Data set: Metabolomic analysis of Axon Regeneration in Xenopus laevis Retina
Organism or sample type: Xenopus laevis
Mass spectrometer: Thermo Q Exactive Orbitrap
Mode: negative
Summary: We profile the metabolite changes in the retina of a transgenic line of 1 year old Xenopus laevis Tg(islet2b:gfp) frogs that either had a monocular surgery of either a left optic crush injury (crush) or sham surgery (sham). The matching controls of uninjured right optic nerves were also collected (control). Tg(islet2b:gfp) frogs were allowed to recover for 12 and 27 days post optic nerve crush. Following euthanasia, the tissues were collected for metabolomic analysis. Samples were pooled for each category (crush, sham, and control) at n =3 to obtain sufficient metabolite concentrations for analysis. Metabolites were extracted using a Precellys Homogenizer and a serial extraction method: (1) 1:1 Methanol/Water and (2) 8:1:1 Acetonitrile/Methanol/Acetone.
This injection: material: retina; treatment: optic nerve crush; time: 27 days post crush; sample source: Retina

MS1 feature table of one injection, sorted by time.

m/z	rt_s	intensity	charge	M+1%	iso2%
248.9604	7	4.4e4	-	-	-
128.9585	7	3.9e4	-	-	-
421.2268	7	3.8e4	1	23	-
336.8589	7	3.5e4	-	-	-
142.8956	7	3.5e4	-	-	-
225.7954	7	3.4e4	-	-	-
326.8300	7	2.7e4	-	-	-
232.7636	7	2.7e4	-	-	-
316.9479	7	2.4e4	-	-	-
230.7660	7	2.3e4	-	-	-
258.9159	7	2.2e4	-	-	-
234.7613	7	2.0e4	-	-	-
126.8799	7	2.0e4	-	-	-
159.8685	7	2.0e4	-	-	-
129.9747	7	1.9e4	-	-	-
178.8148	7	1.8e4	-	-	-
235.9259	7	1.8e4	-	-	-
176.8165	7	1.8e4	-	-	-
188.9325	7	1.7e4	-	-	-
135.9699	7	1.7e4	-	-	-
335.8620	7	1.6e4	-	-	-
123.9009	7	1.6e4	-	-	-
145.9407	7	1.2e4	-	-	-
384.9355	7	1.1e4	-	-	-
325.8331	7	1.1e4	-	-	-
152.9245	7	1.1e4	-	-	-
248.8869	7	9.6e3	-	-	-
316.8010	7	9.2e3	-	-	-
173.0842	7	9.0e3	-	-	-
227.7936	7	8.6e3	-	-	-
264.9345	7	8.4e3	-	-	-
306.7723	7	7.6e3	-	-	-
236.7586	7	7.0e3	-	-	-
178.9035	7	6.7e3	-	-	-
482.7890	7	6.5e3	-	-	-
238.9314	7	6.3e3	-	-	-
452.9230	7	6.2e3	-	-	-
206.0124	7	6.1e3	-	-	-
326.9034	7	6.0e3	-	-	-
257.9190	7	5.9e3	-	-	-
168.8747	7	5.8e3	-	-	-
472.7602	7	5.4e3	-	-	-
186.0013	7	5.2e3	-	-	-
334.8638	7	5.2e3	-	-	-
144.9423	7	4.9e3	-	-	-
255.7703	7	4.9e3	-	-	-
338.8590	7	4.8e3	-	-	-
194.9237	7	4.6e3	-	-	-
481.7923	7	4.1e3	-	-	-
170.8716	7	3.5e3	-	-	-
394.8909	7	3.2e3	-	-	-
102.9474	7	3.2e3	-	-	-
307.8562	7	3.2e3	-	-	-
400.9094	7	3.0e3	-	-	-
146.9376	9	3.4e4	-	-	-
182.8960	9	2.0e4	-	-	-
102.9556	9	1.4e4	-	-	-
98.9056	9	1.1e4	-	-	-
308.7695	9	6.5e3	-	-	-
100.9038	9	5.9e3	-	-	-
138.0045	9	5.8e3	-	-	-
298.9430	9	5.3e3	-	-	-
125.8991	9	4.7e3	-	-	-
132.8632	9	4.4e3	-	-	-
129.9747	14	1.4e4	-	-	-
192.9281	14	7.7e3	-	-	-
82.9528	14	5.1e3	-	-	-
92.0058	15	4.9e4	-	-	-
93.0067	15	1.8e4	-	-	-
189.9309	15	1.8e4	-	-	-
135.9699	15	1.1e4	-	-	-
188.9324	15	5.5e3	-	-	-
91.0255	15	3.6e3	-	-	-
221.8001	17	5.1e4	-	-	-
137.0081	17	4.5e4	-	-	-
159.8685	17	1.4e4	-	-	-
171.8313	20	5.2e3	-	-	-
82.9706	21	5.5e4	-	-	-
142.8956	21	2.4e4	-	-	-
91.0041	21	1.4e4	-	-	-
91.0061	21	4.3e3	-	-	-
172.0832	21	3.9e3	-	-	-
262.9760	22	4.6e3	-	-	-
248.9604	24	5.4e4	-	-	-
128.9585	24	5.4e4	-	-	-
189.9309	24	5.3e4	-	-	-
172.8671	24	5.1e4	-	-	-
146.9376	24	5.0e4	-	-	-
199.8044	24	4.7e4	-	-	-
305.9633	24	4.4e4	-	-	-
142.8956	24	3.8e4	-	-	-
107.9926	24	3.7e4	-	-	-
307.9607	24	3.4e4	-	-	-
158.8458	24	3.1e4	-	-	-
159.8685	24	3.0e4	-	-	-
129.9747	24	2.8e4	-	-	-
182.8960	24	2.8e4	-	-	-
316.9479	24	2.7e4	-	-	-
148.0064	24	2.7e4	-	-	-
336.8589	24	2.4e4	-	-	-
235.9258	24	2.2e4	-	-	-
179.9020	24	2.0e4	-	-	-
102.9556	24	2.0e4	-	-	-
135.9699	24	2.0e4	-	-	-
258.9159	24	2.0e4	-	-	-
178.8147	24	1.9e4	-	-	-
209.0675	24	1.9e4	-	-	-
186.1030	24	1.8e4	-	-	-
326.8300	24	1.8e4	-	-	-
384.9355	24	1.7e4	-	-	-
214.1345	24	1.7e4	-	-	-
166.8323	24	1.6e4	-	-	-
126.8799	24	1.5e4	-	-	-
176.8166	24	1.5e4	-	-	-
232.7634	24	1.5e4	-	-	-
196.9464	24	1.4e4	-	-	-
309.9584	24	1.4e4	-	-	-
230.7660	24	1.3e4	-	-	-
191.8544	24	1.3e4	-	-	-
335.8620	24	1.3e4	-	-	-
264.9345	24	1.3e4	-	-	-
98.9056	24	1.3e4	-	-	-
200.1188	24	1.3e4	-	-	-
234.7613	24	1.2e4	-	-	-
144.8926	24	1.2e4	-	-	-
197.8892	24	1.2e4	-	-	-
316.8010	24	1.1e4	-	-	-
152.9245	24	1.1e4	-	-	-
178.9765	24	1.1e4	-	-	-
82.9528	24	1.1e4	-	-	-
332.9220	24	1.1e4	-	-	-
146.9649	24	9.7e3	-	-	-
105.9592	24	9.6e3	-	-	-
224.8032	24	9.4e3	-	-	-
231.9314	24	9.3e3	-	-	-
207.9181	24	9.3e3	-	-	-
173.0843	24	9.3e3	-	-	-
325.1844	24	9.2e3	-	-	-
128.8770	24	8.8e3	-	-	-
171.8702	24	8.7e3	-	-	-
452.9230	24	8.0e3	-	-	-
108.9344	24	7.9e3	-	-	-
238.9315	24	7.7e3	-	-	-
197.9626	24	7.5e3	-	-	-
181.8992	24	7.1e3	-	-	-
154.9227	24	7.0e3	-	-	-
256.0494	24	6.9e3	-	-	-
174.8641	24	6.8e3	-	-	-
315.8042	24	6.6e3	-	-	-
498.7840	24	6.1e3	-	-	-
255.7705	24	4.9e3	-	-	-
383.1572	24	4.2e3	-	-	-
472.7603	24	4.1e3	-	-	-
141.8670	24	4.1e3	-	-	-
124.9539	24	4.0e3	-	-	-
306.9192	24	3.6e3	-	-	-
376.8125	24	3.4e3	-	-	-
173.8674	24	2.9e3	-	-	-
462.7318	24	2.7e3	-	-	-
471.7636	24	2.6e3	-	-	-
137.0081	28	3.1e4	-	-	-
234.7613	28	9.8e3	-	-	-
132.8634	28	8.2e3	-	-	-
325.8331	28	7.1e3	-	-	-
169.8343	30	3.5e3	-	-	-
180.9723	31	4.6e4	-	-	-
248.9604	31	3.4e4	-	-	-
139.0009	31	3.2e4	-	-	-
146.9376	31	3.0e4	-	-	-
157.8702	31	3.0e4	-	-	-
128.9584	31	3.0e4	-	-	-
158.8458	31	2.5e4	-	-	-
421.2268	31	2.4e4	1	25	-
182.8960	31	2.2e4	-	-	-
159.8685	31	2.2e4	-	-	-
186.1030	31	1.7e4	-	-	-
316.9479	31	1.6e4	-	-	-
214.1345	31	1.5e4	1	21	-
178.8148	31	1.4e4	-	-	-
166.8323	31	1.4e4	-	-	-
179.9020	31	1.3e4	-	-	-
68.9944	31	1.3e4	-	-	-
200.1187	31	1.3e4	-	-	-
258.9158	31	1.2e4	-	-	-
176.8166	31	1.2e4	-	-	-
126.8799	31	1.1e4	-	-	-
214.8795	31	9.9e3	-	-	-
179.8615	31	9.7e3	-	-	-
138.0045	31	8.8e3	-	-	-
178.8797	31	8.8e3	-	-	-
384.9355	31	8.7e3	-	-	-
185.8650	31	8.1e3	-	-	-
169.8731	31	7.5e3	-	-	-
335.8619	31	7.4e3	-	-	-
386.0746	31	6.9e3	-	-	-
257.8191	31	6.6e3	-	-	-
102.9555	31	6.5e3	-	-	-
145.9407	31	6.5e3	-	-	-
181.8991	31	6.4e3	-	-	-
128.8770	31	6.1e3	-	-	-
